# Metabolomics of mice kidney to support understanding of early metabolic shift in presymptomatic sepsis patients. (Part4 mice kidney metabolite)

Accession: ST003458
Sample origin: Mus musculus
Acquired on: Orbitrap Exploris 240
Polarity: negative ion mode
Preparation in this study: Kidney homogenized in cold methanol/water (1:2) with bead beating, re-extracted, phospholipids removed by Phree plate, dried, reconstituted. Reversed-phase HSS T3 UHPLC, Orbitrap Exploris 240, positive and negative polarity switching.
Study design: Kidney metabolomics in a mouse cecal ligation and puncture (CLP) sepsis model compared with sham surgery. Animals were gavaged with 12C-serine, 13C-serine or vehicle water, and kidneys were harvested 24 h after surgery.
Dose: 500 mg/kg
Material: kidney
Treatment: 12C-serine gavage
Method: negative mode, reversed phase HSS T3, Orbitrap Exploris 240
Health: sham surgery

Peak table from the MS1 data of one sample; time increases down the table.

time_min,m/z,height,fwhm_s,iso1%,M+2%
5.42,170.871,2.0e5,25,-,-
5.42,183.848,2.0e5,23,-,-
5.42,164.836,1.8e5,27,-,-
5.42,157.872,1.5e5,26,-,-
5.42,187.861,1.5e5,26,-,-
5.42,185.845,1.2e5,27,-,-
5.42,238.858,1.1e5,25,-,-
5.42,189.858,1.0e5,23,-,-
5.42,153.900,6.0e4,25,-,-
5.42,92.920,4.9e4,25,-,-
5.43,278.960,2.5e5,3,-,-
5.43,288.989,2.2e5,3,-,-
5.43,314.937,1.6e5,3,-,-
5.43,306.905,1.0e5,3,-,-
5.43,233.963,1.0e5,3,-,-
5.43,389.984,9.5e4,3,-,-
5.43,74.025,9.4e4,3,-,-
5.43,269.940,9.1e4,3,-,-
5.43,268.931,8.6e4,3,-,-
5.43,316.934,8.4e4,3,-,-
5.43,240.855,8.0e4,25,-,-
5.43,243.991,7.7e4,3,-,-
5.43,324.966,7.6e4,3,-,-
5.43,280.957,6.7e4,3,-,-
5.43,270.928,6.3e4,3,-,-
5.43,391.982,6.0e4,2,-,-
5.43,278.046,5.9e4,3,-,-
5.43,400.013,5.7e4,2,-,-
5.43,271.937,5.0e4,3,-,-
5.43,306.041,4.9e4,3,-,-
5.44,205.840,3.3e5,10,-,-
5.44,219.845,2.8e5,25,-,-
5.44,233.096,1.5e5,3,-,-
5.44,197.808,1.3e5,10,-,-
5.44,257.819,1.2e5,24,-,-
5.44,195.811,1.2e5,7,-,-
5.44,167.928,1.2e5,24,-,-
5.44,304.908,1.1e5,3,-,-
5.44,209.834,1.1e5,10,-,-
5.44,357.961,1.0e5,3,-,-
5.44,148.879,8.2e4,10,-,-
5.44,172.830,8.2e4,26,-,-
5.44,359.958,6.7e4,3,-,-
5.44,321.985,5.9e4,3,-,-
5.44,199.805,5.7e4,10,-,-
5.44,283.856,5.1e4,23,-,-
5.44,259.816,4.9e4,9,-,-
5.44,242.888,4.5e4,7,-,-
5.45,211.918,2.0e5,25,-,-
5.45,255.822,1.2e5,24,-,-
5.45,228.846,6.3e4,8,-,-
5.45,252.916,4.7e4,25,-,-
5.46,229.874,2.7e5,25,-,-
5.46,279.099,2.2e5,3,-,-
5.46,180.900,2.1e5,26,-,-
5.46,221.842,1.9e5,25,-,-
5.46,172.868,1.3e5,26,-,-
5.46,163.847,1.3e5,9,-,-
5.46,231.871,9.4e4,25,-,-
5.46,168.836,9.0e4,26,-,-
5.46,201.889,7.5e4,8,-,-
5.46,320.886,6.2e4,25,-,-
5.46,230.843,5.0e4,8,-,-
5.46,336.156,4.7e4,3,-,-
5.48,137.899,3.2e5,25,-,-
5.48,123.902,1.1e5,15,-,-
5.48,238.875,1.0e5,10,-,-
5.48,405.160,8.9e4,3,-,-
5.48,326.830,8.5e4,27,-,-
5.48,129.867,8.2e4,9,-,-
5.48,213.915,7.5e4,23,-,-
5.48,193.877,7.2e4,26,-,-
5.48,123.878,5.8e4,11,-,-
5.48,243.890,5.0e4,23,-,-
5.48,224.895,4.7e4,6,-,-
5.48,165.844,4.5e4,9,-,-
5.49,221.947,2.9e5,26,-,-
5.49,203.002,2.1e5,3,-,-
5.49,133.907,6.0e4,8,-,-
5.49,329.219,5.1e4,3,-,-
5.50,385.031,1.9e5,2,-,-
5.50,309.013,1.3e5,4,-,-
5.50,298.984,1.3e5,4,-,-
5.50,204.981,1.0e5,3,-,-
5.50,386.118,1.0e5,3,-,-
5.50,463.982,9.9e4,4,-,-
5.50,330.022,9.9e4,2,-,-
5.50,416.128,9.3e4,4,-,-
5.50,332.964,8.6e4,3,-,-
5.50,431.037,8.1e4,3,-,-
5.50,638.916,8.0e4,2,-,-
5.50,338.112,7.2e4,3,-,-
5.50,499.705,7.2e4,3,-,-
5.50,334.960,6.6e4,5,-,-
5.50,275.125,6.3e4,3,-,-
5.50,395.131,6.1e4,4,-,-
5.51,161.046,3.4e5,3,-,-
5.51,352.101,3.1e5,3,17,-
5.51,512.156,2.2e5,3,-,-
5.51,255.044,2.1e5,3,-,-
5.51,296.987,1.8e5,4,-,-
5.51,363.050,1.5e5,4,-,-
5.51,488.177,1.5e5,3,-,-
5.51,263.026,1.4e5,4,-,-
5.51,436.136,1.3e5,4,-,-
5.51,360.177,9.8e4,3,-,-
5.51,305.989,9.3e4,3,-,-
5.51,390.149,8.9e4,3,-,-
5.51,429.978,8.7e4,3,-,-
5.51,143.952,8.7e4,8,-,-
5.51,766.040,6.9e4,3,-,-
5.51,302.136,6.5e4,3,-,-
5.51,309.984,6.0e4,3,-,-
5.51,473.988,5.3e4,3,-,-
5.51,141.936,5.1e4,8,-,-
5.51,482.142,4.8e4,4,-,-
5.51,493.994,4.7e4,3,-,-
5.51,465.955,4.6e4,3,-,-
5.51,346.007,4.6e4,3,-,-
5.52,607.269,3.2e5,3,-,-
5.52,442.173,2.6e5,3,30,-
5.52,232.931,2.5e5,6,14,-
5.52,685.285,2.5e5,3,-,-
5.52,171.116,2.4e5,3,-,-
5.52,513.163,2.1e5,3,-,-
5.52,437.144,2.1e5,3,-,-
5.52,154.089,2.1e5,3,-,-
5.52,304.079,2.1e5,3,-,-
5.52,447.177,2.0e5,3,-,-
5.52,326.060,1.9e5,4,-,-
5.52,118.993,1.8e5,52,-,-
5.52,188.941,1.6e5,7,-,-
5.52,603.107,1.5e5,3,45,-
5.52,185.947,1.3e5,3,-,-
5.52,240.109,1.2e5,3,-,-
5.52,394.162,1.2e5,3,-,-
5.52,157.931,1.2e5,7,-,-
5.52,307.986,1.1e5,3,-,-
5.52,229.937,1.1e5,7,-,-
5.52,615.305,1.1e5,3,-,-
5.52,113.989,9.6e4,7,-,-
5.52,634.288,9.0e4,3,-,-
5.52,302.079,8.5e4,3,-,-
5.52,480.145,8.4e4,3,-,-
5.52,187.061,7.9e4,2,-,-
5.52,175.942,7.8e4,7,-,-
5.52,301.988,7.3e4,3,-,-
5.52,213.124,6.9e4,7,-,-
5.52,191.020,6.8e4,7,-,-
5.52,458.153,6.3e4,3,-,-
5.52,203.082,6.3e4,7,-,-
5.52,262.018,6.3e4,3,-,-
5.52,186.934,6.2e4,6,-,-
5.52,581.151,6.1e4,3,-,-
5.52,288.157,6.0e4,3,-,-
5.52,591.106,5.9e4,3,-,-
5.52,261.007,5.8e4,5,-,-
5.52,189.940,5.6e4,3,-,-
5.52,405.073,5.0e4,3,-,-
5.52,316.057,4.8e4,3,-,-
5.52,464.189,4.7e4,3,-,-
5.52,142.944,4.6e4,2,-,-
5.52,205.035,4.6e4,5,-,-
5.53,489.167,3.2e5,3,-,-
5.53,513.129,2.9e5,3,-,-
5.53,297.122,2.8e5,3,-,-
5.53,357.226,2.6e5,3,-,-
5.53,261.146,2.1e5,3,-,-
5.53,375.138,2.0e5,3,-,-
5.53,321.001,1.5e5,4,-,-
5.53,386.039,1.1e5,4,-,-
5.53,376.011,1.1e5,4,-,-
5.53,386.005,1.0e5,3,-,-
5.53,316.188,9.6e4,4,-,-
5.53,299.119,8.3e4,3,-,-
5.53,310.118,8.0e4,3,-,-
5.53,331.030,7.8e4,3,-,-
5.53,433.133,5.5e4,3,-,-
5.53,325.014,5.5e4,3,-,-
5.53,503.101,5.4e4,3,-,-
5.53,306.028,5.2e4,3,-,-
5.53,335.042,5.1e4,3,-,-
5.53,388.134,4.6e4,3,-,-
5.53,203.087,4.5e4,7,-,-
5.54,320.173,2.7e5,3,-,-
5.54,609.247,2.6e5,2,-,-
5.54,388.173,1.3e5,3,-,-
5.54,316.038,9.9e4,3,-,-
5.54,375.977,9.8e4,3,-,-
5.54,316.151,5.3e4,3,-,-
5.55,550.111,1.8e5,3,-,-
5.55,426.089,1.8e5,2,-,-
5.55,233.013,1.7e5,3,-,-
5.55,392.128,1.7e5,2,-,-
5.55,453.170,1.7e5,2,-,-
5.55,435.112,1.6e5,2,-,-
5.55,324.133,1.3e5,3,-,-
5.55,168.030,1.3e5,3,-,-
5.55,427.096,1.2e5,2,-,-
5.55,504.105,1.1e5,3,-,-
